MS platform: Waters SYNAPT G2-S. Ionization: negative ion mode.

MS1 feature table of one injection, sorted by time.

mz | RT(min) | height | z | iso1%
221.078 | 5.51 | 6.2e3 | 1 | 12
185.117 | 5.51 | 4.1e3 | - | -
355.099 | 5.51 | 3.3e3 | - | -
320.150 | 5.51 | 2.5e3 | - | -
439.154 | 5.59 | 2.0e5 | 1 | 20
543.271 | 5.59 | 4.9e4 | - | -
461.135 | 5.59 | 4.4e4 | - | -
377.176 | 5.59 | 5.5e3 | - | -
451.116 | 5.59 | 3.1e3 | - | -
339.104 | 5.59 | 3.0e3 | - | -
383.128 | 5.59 | 2.5e3 | - | -
473.137 | 5.65 | 2.5e5 | - | -
407.186 | 5.65 | 1.9e4 | 1 | 23
449.195 | 5.65 | 3.3e3 | - | -
397.144 | 5.73 | 3.9e5 | 1 | 17
465.129 | 5.73 | 3.9e4 | 1 | 21
817.271 | 5.73 | 2.1e4 | 1 | 41
243.031 | 5.73 | 1.6e4 | - | -
533.115 | 5.73 | 4.4e3 | 1 | 31
450.054 | 5.73 | 3.4e3 | - | -
347.166 | 5.79 | 4.0e4 | - | -
383.165 | 5.79 | 1.1e4 | - | -
213.021 | 5.79 | 8.1e3 | - | -
317.120 | 5.79 | 8.1e3 | 1 | 21
471.191 | 5.79 | 6.6e3 | - | -
415.152 | 5.79 | 4.9e3 | - | -
375.161 | 5.79 | 2.6e3 | - | -
473.231 | 5.85 | 2.1e4 | - | -
450.169 | 5.85 | 1.7e4 | - | -
408.106 | 5.85 | 9.7e3 | - | -
385.143 | 5.85 | 6.8e3 | 1 | 16
427.154 | 5.85 | 5.0e3 | - | -
401.139 | 5.85 | 4.2e3 | 1 | 23
155.107 | 5.85 | 4.2e3 | - | -
541.214 | 5.85 | 2.7e3 | - | -
477.225 | 5.93 | 3.6e4 | - | -
199.096 | 5.93 | 1.3e4 | - | -
193.034 | 5.93 | 8.4e3 | - | -
365.063 | 5.93 | 6.9e3 | - | -
283.115 | 5.93 | 6.1e3 | - | -
396.106 | 5.93 | 4.9e3 | - | -
287.147 | 5.93 | 3.4e3 | - | -
243.122 | 5.93 | 2.6e3 | - | -
445.164 | 5.93 | 2.5e3 | - | -
495.214 | 5.99 | 7.5e5 | - | -
609.240 | 5.99 | 1.7e4 | 1 | 25
345.150 | 5.99 | 1.5e4 | - | -
245.137 | 5.99 | 9.5e3 | - | -
439.153 | 5.99 | 8.7e3 | 1 | 22
413.137 | 5.99 | 6.6e3 | - | -
459.148 | 5.99 | 3.3e3 | - | -
449.194 | 5.99 | 3.2e3 | - | -
185.117 | 5.99 | 2.5e3 | - | -
445.200 | 6.07 | 1.4e4 | 1 | 26
453.167 | 6.07 | 6.6e3 | - | -
318.133 | 6.07 | 5.5e3 | - | -
346.164 | 6.07 | 3.6e3 | - | -
361.144 | 6.07 | 3.3e3 | - | -
263.126 | 6.07 | 2.7e3 | - | -
411.196 | 6.13 | 1.0e5 | 1 | 19
431.221 | 6.13 | 6.5e4 | 1 | 22
543.270 | 6.13 | 2.6e4 | - | -
387.196 | 6.13 | 2.6e4 | 1 | 19
383.147 | 6.13 | 2.2e4 | 1 | 18
201.112 | 6.13 | 1.5e4 | - | -
246.072 | 6.13 | 9.8e3 | 2 | 23
479.182 | 6.13 | 8.3e3 | - | -
407.186 | 6.13 | 7.3e3 | - | -
223.094 | 6.13 | 6.5e3 | - | -
377.176 | 6.13 | 5.9e3 | - | -
403.154 | 6.13 | 5.2e3 | 1 | 17
499.207 | 6.13 | 5.2e3 | 1 | 32
471.215 | 6.13 | 4.5e3 | - | -
409.180 | 6.13 | 3.1e3 | - | -
456.160 | 6.13 | 2.9e3 | - | -
539.240 | 6.21 | 1.7e6 | 1 | 26
541.255 | 6.21 | 4.9e5 | 1 | 23
462.169 | 6.21 | 2.5e5 | 1 | 21
354.097 | 6.21 | 4.4e4 | - | -
431.185 | 6.21 | 3.6e4 | 1 | 23
389.176 | 6.21 | 2.1e4 | 1 | 22
179.107 | 6.21 | 7.9e3 | - | -
269.137 | 6.21 | 7.7e3 | - | -
481.195 | 6.21 | 6.1e3 | - | -
509.230 | 6.21 | 5.7e3 | - | -
271.118 | 6.21 | 5.0e3 | - | -
447.216 | 6.21 | 4.8e3 | 1 | 17
425.175 | 6.27 | 5.0e4 | 1 | 19
385.163 | 6.27 | 3.4e4 | 1 | 19
213.112 | 6.27 | 2.3e4 | - | -
395.128 | 6.27 | 1.2e4 | - | -
267.121 | 6.27 | 1.1e4 | - | -
503.241 | 6.27 | 9.4e3 | 1 | 25
548.297 | 6.27 | 8.6e3 | 1 | 30
530.155 | 6.27 | 4.8e3 | - | -
477.205 | 6.27 | 3.1e3 | - | -
465.172 | 6.27 | 3.0e3 | - | -
255.158 | 6.27 | 2.7e3 | - | -
475.210 | 6.27 | 2.7e3 | - | -
327.141 | 6.33 | 5.9e4 | 1 | 16
341.120 | 6.33 | 3.2e4 | - | -
273.168 | 6.33 | 2.8e4 | 1 | 14
235.094 | 6.33 | 1.3e4 | - | -
183.101 | 6.33 | 3.9e3 | - | -
538.223 | 6.33 | 3.5e3 | - | -
405.170 | 6.33 | 3.2e3 | - | -
409.106 | 6.33 | 3.1e3 | - | -
423.159 | 6.33 | 3.0e3 | - | -
352.081 | 6.41 | 1.3e6 | 1 | 15
272.126 | 6.41 | 3.5e5 | 1 | 14
481.235 | 6.41 | 1.4e5 | 1 | 23
511.245 | 6.41 | 2.8e4 | - | -
469.163 | 6.41 | 1.5e4 | - | -
437.174 | 6.41 | 1.2e4 | - | -
581.249 | 6.41 | 1.0e4 | 1 | 35
293.136 | 6.41 | 6.8e3 | - | -
585.280 | 6.41 | 5.8e3 | - | -
165.091 | 6.41 | 5.7e3 | - | -
257.137 | 6.41 | 5.6e3 | - | -
159.044 | 6.41 | 5.3e3 | - | -
549.221 | 6.41 | 5.1e3 | 1 | 57
145.061 | 6.41 | 3.8e3 | - | -
359.166 | 6.41 | 2.9e3 | - | -
343.135 | 6.47 | 1.7e5 | 1 | 14
366.096 | 6.47 | 2.6e4 | 1 | 18
167.107 | 6.47 | 2.6e4 | - | -
411.121 | 6.47 | 2.2e4 | 1 | 21
527.276 | 6.47 | 1.5e4 | - | -
497.230 | 6.47 | 9.6e3 | - | -
370.127 | 6.47 | 7.1e3 | - | -
269.136 | 6.47 | 6.2e3 | - | -
524.244 | 6.47 | 5.4e3 | - | -
331.135 | 6.47 | 4.4e3 | - | -
403.191 | 6.47 | 4.1e3 | 1 | 25
467.148 | 6.47 | 3.4e3 | - | -
286.141 | 6.47 | 3.0e3 | - | -
674.304 | 6.47 | 2.9e3 | - | -
417.170 | 6.47 | 2.7e3 | - | -
433.201 | 6.55 | 1.6e5 | 1 | 20
479.220 | 6.55 | 4.8e4 | 1 | 26
429.169 | 6.55 | 2.2e4 | - | -
455.182 | 6.55 | 1.6e4 | 1 | 21
377.212 | 6.55 | 1.3e4 | - | -
427.155 | 6.55 | 7.2e3 | - | -
225.111 | 6.55 | 6.3e3 | - | -
523.245 | 6.55 | 6.0e3 | - | -
483.250 | 6.55 | 5.6e3 | 1 | 35
373.181 | 6.55 | 4.7e3 | - | -
640.321 | 6.55 | 4.5e3 | - | -
325.198 | 6.55 | 4.3e3 | - | -
229.143 | 6.55 | 4.3e3 | - | -
162.022 | 6.55 | 4.2e3 | - | -
531.270 | 6.55 | 3.2e3 | - | -
385.181 | 6.55 | 3.2e3 | - | -
451.150 | 6.55 | 3.0e3 | - | -
439.154 | 6.55 | 2.9e3 | - | -
411.196 | 6.61 | 5.1e4 | 1 | 19
505.256 | 6.61 | 3.8e4 | 1 | 28
464.293 | 6.61 | 2.3e4 | - | -
509.266 | 6.61 | 2.1e4 | 1 | 30
643.356 | 6.61 | 1.2e4 | - | -
507.213 | 6.61 | 3.7e3 | - | -
530.288 | 6.61 | 3.1e3 | - | -
215.127 | 6.61 | 2.7e3 | - | -
305.157 | 6.69 | 1.4e5 | - | -
622.310 | 6.69 | 1.1e5 | - | -
543.198 | 6.69 | 6.0e4 | 1 | 24
329.156 | 6.69 | 3.0e4 | - | -
391.191 | 6.69 | 2.6e4 | - | -
459.215 | 6.69 | 1.6e4 | 1 | 25
525.260 | 6.69 | 1.5e4 | 1 | 28
567.270 | 6.69 | 1.5e4 | 1 | 41
441.169 | 6.69 | 1.2e4 | - | -
413.174 | 6.69 | 1.0e4 | 1 | 23
463.223 | 6.69 | 1.0e4 | - | -
300.124 | 6.69 | 8.6e3 | - | -
387.197 | 6.69 | 5.3e3 | - | -
375.142 | 6.69 | 5.2e3 | - | -
569.283 | 6.69 | 4.5e3 | - | -
483.178 | 6.69 | 3.3e3 | - | -
488.249 | 6.69 | 2.9e3 | - | -
581.285 | 6.69 | 2.5e3 | - | -
526.238 | 6.75 | 3.3e4 | 1 | 46
413.211 | 6.75 | 2.7e4 | 1 | 26
532.303 | 6.75 | 2.1e4 | - | -
427.190 | 6.75 | 1.7e4 | 1 | 25
405.206 | 6.75 | 7.7e3 | 1 | 23
415.227 | 6.75 | 4.7e3 | - | -
391.228 | 6.75 | 4.5e3 | - | -
315.177 | 6.75 | 3.9e3 | - | -
462.278 | 6.75 | 3.5e3 | 1 | 47
557.285 | 6.75 | 3.1e3 | - | -
435.216 | 6.81 | 1.2e5 | 1 | 19
481.199 | 6.81 | 7.6e4 | - | -
429.205 | 6.81 | 3.7e4 | 1 | 23
227.127 | 6.81 | 2.5e4 | - | -
297.178 | 6.81 | 2.1e4 | - | -
457.198 | 6.81 | 2.0e4 | 1 | 22
592.337 | 6.81 | 1.6e4 | - | -
467.257 | 6.81 | 1.1e4 | - | -
